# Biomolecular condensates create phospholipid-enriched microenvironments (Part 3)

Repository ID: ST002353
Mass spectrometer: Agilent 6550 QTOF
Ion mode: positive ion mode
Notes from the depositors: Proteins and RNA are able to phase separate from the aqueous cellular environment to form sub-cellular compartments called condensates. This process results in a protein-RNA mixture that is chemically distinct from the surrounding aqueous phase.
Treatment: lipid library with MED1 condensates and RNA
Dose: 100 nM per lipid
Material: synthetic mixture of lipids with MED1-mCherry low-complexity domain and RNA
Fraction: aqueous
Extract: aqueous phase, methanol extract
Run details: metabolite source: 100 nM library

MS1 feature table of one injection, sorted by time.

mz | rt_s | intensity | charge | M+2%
229.180 | 1697 | 1.1e4 | - | -
241.146 | 1697 | 1.0e4 | - | -
227.201 | 1698 | 2.4e4 | - | -
179.072 | 1698 | 1.7e4 | - | -
289.250 | 1698 | 1.4e4 | - | -
253.178 | 1698 | 1.4e4 | - | -
99.045 | 1698 | 1.1e4 | - | -
190.108 | 1698 | 1.1e4 | - | -
233.155 | 1698 | 9.9e3 | - | -
107.050 | 1699 | 3.3e4 | - | -
306.131 | 1699 | 2.4e4 | - | -
213.186 | 1699 | 2.1e4 | - | -
210.122 | 1699 | 1.7e4 | - | -
201.113 | 1699 | 1.3e4 | - | -
228.233 | 1699 | 1.0e4 | - | -
177.057 | 1699 | 9.9e3 | - | -
249.222 | 1703 | 3.6e4 | - | -
204.115 | 1703 | 3.4e4 | - | -
191.107 | 1703 | 2.2e4 | - | -
342.227 | 1703 | 2.2e4 | - | -
247.094 | 1703 | 1.5e4 | - | -
239.199 | 1703 | 1.4e4 | - | -
275.257 | 1703 | 1.1e4 | - | -
143.107 | 1703 | 1.1e4 | - | -
267.160 | 1704 | 4.2e4 | - | -
219.174 | 1704 | 3.3e4 | - | -
155.071 | 1704 | 3.1e4 | - | -
137.061 | 1704 | 2.9e4 | - | -
285.171 | 1704 | 2.8e4 | - | -
181.051 | 1704 | 2.3e4 | - | -
299.163 | 1704 | 2.0e4 | - | -
123.045 | 1704 | 1.6e4 | - | -
102.092 | 1704 | 1.3e4 | - | -
109.065 | 1704 | 1.2e4 | - | -
232.156 | 1704 | 1.1e4 | - | -
177.089 | 1705 | 4.2e4 | - | -
203.141 | 1705 | 2.9e4 | - | -
205.087 | 1705 | 2.4e4 | - | -
127.076 | 1705 | 1.8e4 | - | -
340.215 | 1705 | 1.3e4 | - | -
254.148 | 1705 | 1.2e4 | - | -
211.170 | 1705 | 1.1e4 | - | -
215.164 | 1705 | 9.2e3 | - | -
261.110 | 1706 | 3.3e4 | - | -
175.112 | 1706 | 1.7e4 | - | -
211.099 | 1706 | 1.6e4 | - | -
281.176 | 1706 | 1.2e4 | - | -
249.215 | 1709 | 3.4e4 | - | -
351.222 | 1709 | 3.0e4 | - | -
341.192 | 1709 | 2.3e4 | - | -
291.260 | 1709 | 2.3e4 | - | -
283.197 | 1709 | 2.2e4 | - | -
342.221 | 1709 | 2.2e4 | - | -
219.098 | 1709 | 1.9e4 | - | -
199.163 | 1709 | 1.8e4 | - | -
289.243 | 1709 | 1.5e4 | - | -
287.230 | 1709 | 1.4e4 | - | -
185.148 | 1709 | 1.3e4 | - | -
173.084 | 1709 | 1.3e4 | - | -
233.110 | 1709 | 1.1e4 | - | -
275.250 | 1709 | 1.0e4 | - | -
269.202 | 1709 | 9.6e3 | - | -
267.153 | 1711 | 4.2e4 | - | -
269.169 | 1711 | 3.8e4 | - | -
195.096 | 1711 | 3.4e4 | - | -
107.044 | 1711 | 3.3e4 | - | -
296.211 | 1711 | 3.2e4 | - | -
219.168 | 1711 | 3.1e4 | - | -
265.247 | 1711 | 2.9e4 | - | -
383.249 | 1711 | 2.9e4 | - | -
224.123 | 1711 | 2.9e4 | - | -
328.207 | 1711 | 2.8e4 | - | -
137.054 | 1711 | 2.7e4 | - | -
203.135 | 1711 | 2.5e4 | - | -
220.136 | 1711 | 2.4e4 | - | -
335.228 | 1711 | 2.3e4 | - | -
338.227 | 1711 | 2.2e4 | - | -
213.143 | 1711 | 2.2e4 | - | -
187.066 | 1711 | 2.2e4 | - | -
322.232 | 1711 | 2.1e4 | - | -
187.090 | 1711 | 2.1e4 | - | -
241.211 | 1711 | 2.1e4 | - | -
197.075 | 1711 | 2.0e4 | - | -
171.096 | 1711 | 2.0e4 | - | -
171.133 | 1711 | 1.9e4 | - | -
331.095 | 1711 | 1.9e4 | - | -
269.241 | 1711 | 1.9e4 | - | -
255.226 | 1711 | 1.9e4 | - | -
153.085 | 1711 | 1.9e4 | - | -
347.178 | 1711 | 1.8e4 | - | -
155.101 | 1711 | 1.7e4 | - | -
175.105 | 1711 | 1.6e4 | - | -
211.092 | 1711 | 1.6e4 | - | -
213.107 | 1711 | 1.5e4 | - | -
181.117 | 1711 | 1.4e4 | - | -
282.239 | 1711 | 1.4e4 | - | -
123.075 | 1711 | 1.4e4 | - | -
239.193 | 1711 | 1.3e4 | - | -
242.170 | 1711 | 1.3e4 | - | -
358.218 | 1711 | 1.3e4 | - | -
179.101 | 1711 | 1.3e4 | - | -
265.208 | 1711 | 1.3e4 | - | -
275.159 | 1711 | 1.2e4 | - | -
275.231 | 1711 | 1.2e4 | - | -
245.184 | 1711 | 1.2e4 | - | -
283.260 | 1711 | 1.2e4 | - | -
217.116 | 1711 | 1.1e4 | - | -
177.122 | 1711 | 1.1e4 | - | -
181.153 | 1711 | 1.1e4 | - | -
314.090 | 1711 | 1.0e4 | - | -
111.075 | 1711 | 1.0e4 | - | -
267.225 | 1711 | 9.8e3 | - | -
149.054 | 1712 | 4.2e4 | - | -
174.070 | 1712 | 4.2e4 | - | -
279.186 | 1712 | 3.7e4 | - | -
204.109 | 1712 | 3.0e4 | - | -
370.253 | 1712 | 2.9e4 | - | -
181.044 | 1712 | 2.3e4 | - | -
191.100 | 1712 | 2.2e4 | - | -
356.238 | 1712 | 2.0e4 | - | -
123.039 | 1712 | 1.6e4 | - | -
214.085 | 1712 | 1.6e4 | - | -
259.191 | 1712 | 1.5e4 | - | -
261.236 | 1712 | 1.5e4 | - | -
247.088 | 1712 | 1.4e4 | - | -
195.169 | 1712 | 1.2e4 | - | -
281.169 | 1712 | 1.2e4 | - | -
211.163 | 1712 | 1.2e4 | - | -
340.209 | 1712 | 1.2e4 | - | -
211.126 | 1712 | 1.2e4 | - | -
109.059 | 1712 | 1.1e4 | - | -
99.039 | 1712 | 1.1e4 | - | -
316.078 | 1713 | 3.1e4 | - | -
109.096 | 1713 | 1.7e4 | - | -
261.216 | 1713 | 1.2e4 | - | -
179.137 | 1713 | 1.1e4 | - | -
177.082 | 1714 | 3.9e4 | - | -
215.122 | 1714 | 3.8e4 | - | -
189.082 | 1714 | 2.8e4 | - | -
285.164 | 1714 | 2.8e4 | - | -
163.069 | 1714 | 2.2e4 | - | -
205.080 | 1714 | 2.2e4 | - | -
193.116 | 1714 | 1.7e4 | - | -
240.161 | 1714 | 1.3e4 | - | -
201.082 | 1714 | 1.2e4 | - | -
229.081 | 1714 | 1.2e4 | - | -
345.064 | 1714 | 1.1e4 | - | -
163.105 | 1714 | 1.1e4 | - | -
264.236 | 1714 | 1.0e4 | - | -
249.179 | 1715 | 3.6e4 | - | -
163.033 | 1715 | 3.2e4 | - | -
282.273 | 1715 | 2.2e4 | - | -
132.060 | 1715 | 2.1e4 | - | -
183.096 | 1715 | 2.1e4 | - | -
270.201 | 1715 | 1.5e4 | - | -
292.193 | 1715 | 1.2e4 | - | -
167.101 | 1715 | 1.1e4 | - | -
268.222 | 1715 | 1.1e4 | - | -
232.149 | 1715 | 1.1e4 | - | -
229.090 | 1718 | 1.0e4 | - | -
229.174 | 1719 | 1.1e4 | - | -
121.064 | 1719 | 1.1e4 | - | -
268.229 | 1722 | 1.0e4 | - | -
211.206 | 1722 | 1.0e4 | - | -
267.232 | 1722 | 9.7e3 | - | -
99.045 | 1725 | 1.1e4 | - | -
228.234 | 1725 | 1.0e4 | - | -
261.186 | 1725 | 9.6e3 | - | -
163.112 | 1726 | 1.1e4 | - | -
239.127 | 1727 | 2.5e4 | - | -
283.261 | 1727 | 1.2e4 | - | -
339.218 | 1727 | 1.1e4 | - | -
219.105 | 1728 | 1.8e4 | - | -
